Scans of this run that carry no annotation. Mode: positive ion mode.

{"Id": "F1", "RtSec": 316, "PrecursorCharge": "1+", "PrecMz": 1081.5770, "mz_array": [124.076,180.102,303.170,338.697,343.165,344.173,468.249,572.976,593.335,685.900,736.247,944.589], "intensity_array": [56,999,815,15,34,74,144,19,78,17,15,17]}

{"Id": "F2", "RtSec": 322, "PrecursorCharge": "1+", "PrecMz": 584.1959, "mz_array": [221.070,394.950,407.168,409.183,425.177,427.193,427.253,445.203,463.209,507.145,514.000,525.162,543.171,561.183], "intensity_array": [47,48,275,999,61,859,53,306,90,88,47,346,401,50]}

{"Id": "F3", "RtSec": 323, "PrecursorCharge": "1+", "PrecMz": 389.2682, "mz_array": [95.086,105.070,109.065,132.066,145.101,147.117,149.096,159.117,253.196,307.242,335.237,353.248,371.258,389.265], "intensity_array": [158,150,196,197,150,156,211,237,167,175,438,999,906,658]}

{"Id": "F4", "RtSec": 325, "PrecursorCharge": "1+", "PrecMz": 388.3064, "mz_array": [81.071,86.061,88.076,90.055,95.086,102.055,104.071,108.045,132.066,324.289,342.301,352.287,370.295,388.309], "intensity_array": [68,584,201,121,60,114,59,286,999,147,142,95,229,853]}

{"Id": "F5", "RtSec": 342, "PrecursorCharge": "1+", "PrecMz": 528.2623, "mz_array": [350.170,368.181,384.176,406.161,408.176,410.192,424.173,426.187,428.202,440.164,446.212,464.225,482.232,487.242], "intensity_array": [32,35,50,44,149,346,35,103,534,32,999,56,76,30]}

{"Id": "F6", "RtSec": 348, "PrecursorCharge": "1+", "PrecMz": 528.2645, "mz_array": [149.096,150.100,352.186,384.176,406.159,408.173,410.194,424.167,426.186,428.202,446.212,464.223,482.232,487.240], "intensity_array": [105,111,58,32,55,166,283,42,113,506,999,40,82,36]}

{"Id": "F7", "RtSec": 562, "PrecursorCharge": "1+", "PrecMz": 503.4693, "mz_array": [136.088,164.083,165.091,205.122,430.381], "intensity_array": [16,198,327,54,999]}

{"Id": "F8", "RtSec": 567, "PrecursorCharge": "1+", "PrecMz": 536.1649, "mz_array": [91.058,149.045,167.056,221.085,223.064,225.043,239.095,281.051,283.030,299.062,344.977,359.029,415.037,503.108], "intensity_array": [97,202,236,42,47,47,77,169,66,999,139,79,118,42]}

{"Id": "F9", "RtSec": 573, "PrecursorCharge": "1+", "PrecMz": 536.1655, "mz_array": [91.058,149.045,167.056,221.084,223.064,225.043,239.095,281.051,283.030,299.062,344.977,359.028,415.038,503.109], "intensity_array": [112,186,239,40,45,38,71,156,64,999,111,67,128,48]}

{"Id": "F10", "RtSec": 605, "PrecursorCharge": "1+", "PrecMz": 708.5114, "mz_array": [78.942,79.018,327.079,383.140,439.203,495.266,551.329,607.392,607.957,663.455], "intensity_array": [25,26,120,219,498,999,567,510,36,463]}

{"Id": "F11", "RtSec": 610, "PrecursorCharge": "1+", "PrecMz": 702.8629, "mz_array": [90.977,158.964,164.818,226.952,231.108,294.939,362.926,430.914], "intensity_array": [470,568,18,999,16,29,183,72]}

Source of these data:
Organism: Mus musculus
Acquired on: Q Exactive
Extract: methanol-water (4:1)
Time: day 82
Method: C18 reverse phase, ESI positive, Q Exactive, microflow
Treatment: iron-deficient diet
Diet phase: returned to normal diet
Material: feces
Health: healthy
Title: 09182020 Mouse diet study microflow
